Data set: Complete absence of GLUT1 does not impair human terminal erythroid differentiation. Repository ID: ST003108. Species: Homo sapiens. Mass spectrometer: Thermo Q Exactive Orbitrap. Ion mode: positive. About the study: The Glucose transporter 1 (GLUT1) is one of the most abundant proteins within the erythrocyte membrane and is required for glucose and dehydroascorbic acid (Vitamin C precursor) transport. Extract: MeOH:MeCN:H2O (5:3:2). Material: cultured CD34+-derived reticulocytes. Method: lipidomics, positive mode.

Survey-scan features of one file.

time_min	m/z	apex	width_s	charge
2.35	507.286	8.0e4	7	-
2.35	441.225	7.7e4	8	-
2.35	381.167	6.5e4	7	-
2.35	745.585	6.2e4	14	-
2.35	473.286	5.3e4	37	-
2.35	233.149	5.2e4	149	-
2.35	433.254	4.8e4	50	-
2.35	826.557	4.3e4	12	-
2.35	399.228	4.3e4	9	-
2.35	435.270	4.1e4	8	-
2.35	447.270	4.0e4	43	-
2.35	445.233	4.0e4	82	-
2.35	173.129	3.9e4	130	-
2.35	377.228	3.7e4	38	-
2.35	213.149	3.5e4	116	-
2.35	161.096	3.3e4	98	-
2.35	517.312	3.3e4	7	-
2.35	445.255	3.1e4	13	-
2.35	261.088	3.0e4	8	-
2.35	905.630	3.0e4	8	-
2.35	474.269	2.8e4	13	-
2.35	178.050	2.6e4	8	-
2.37	341.305	1.1e5	12	-
2.37	731.541	4.6e4	12	-
2.37	295.227	3.2e4	13	-
2.37	184.170	2.5e4	17	-
2.39	449.361	1.1e5	5	-
2.39	634.444	7.3e4	8	-
2.39	857.573	6.0e4	26	-
2.39	389.228	4.1e4	50	-
2.39	533.343	3.0e4	27	-
2.39	373.233	2.9e4	22	-
2.39	405.260	2.4e4	20	-
2.41	336.326	1.2e5	9	-
2.41	308.279	1.0e5	4	-
2.41	195.123	9.7e4	114	-
2.41	951.535	8.2e4	9	-
2.41	167.107	3.8e4	143	-
2.43	826.522	2.2e5	5	1
2.43	730.537	8.3e4	13	-
2.43	828.573	7.4e4	9	-
2.43	311.294	7.2e4	13	-
2.43	884.600	7.1e4	18	-
2.43	882.583	5.7e4	18	-
2.43	581.525	5.6e4	6	-
2.43	448.269	5.1e4	66	-
2.43	625.518	5.0e4	9	-
2.43	672.460	4.6e4	8	-
2.43	253.216	3.5e4	27	-
2.46	365.320	1.6e5	5	-
2.46	464.372	1.6e5	5	-
2.46	190.050	1.5e5	5	-
2.46	443.388	1.3e5	6	-
2.46	886.616	1.2e5	10	1
2.46	800.543	1.2e5	14	-
2.46	139.039	1.1e5	5	-
2.46	843.656	1.0e5	6	-
2.46	929.550	8.7e4	8	-
2.46	885.548	8.0e4	8	-
2.46	601.518	7.9e4	5	-
2.46	888.631	7.6e4	12	1
2.46	868.604	6.6e4	14	1
2.46	726.541	6.1e4	6	-
2.46	732.551	5.5e4	8	-
2.46	617.179	3.6e4	8	-
2.46	260.154	3.2e4	8	-
2.48	301.237	1.5e5	4	-
2.48	966.629	1.5e5	8	1
2.48	475.130	1.2e5	5	-
2.48	795.533	1.1e5	8	-
2.48	399.346	9.9e4	8	-
2.48	241.180	7.0e4	9	-
2.48	180.102	5.2e4	63	-
2.48	171.102	4.6e4	94	-
2.50	754.537	1.9e5	8	1
2.50	803.562	1.5e5	12	-
2.50	761.551	1.2e5	12	-
2.50	762.561	1.1e5	10	-
2.50	953.547	7.9e4	8	-
2.50	237.185	3.9e4	114	-
2.50	424.363	3.2e4	10	-
2.50	218.107	3.1e4	98	-
2.52	934.674	1.9e5	6	-
2.52	874.625	1.5e5	6	-
2.52	712.490	8.1e4	5	-
2.52	437.435	8.1e4	6	-
2.52	405.300	7.4e4	5	-
2.52	881.522	5.8e4	5	-
2.54	836.544	2.0e5	6	-
2.54	822.562	1.5e5	22	1
2.54	756.517	1.3e5	17	1
2.54	705.553	9.9e4	12	-
2.54	740.559	9.0e4	5	-
2.54	989.645	7.3e4	9	-
2.54	780.552	6.9e4	9	1
2.54	385.273	5.5e4	6	-
2.54	801.546	4.4e4	23	-
2.56	361.273	2.0e5	10	1
2.56	396.395	1.8e5	5	-
2.56	590.477	1.7e5	9	-
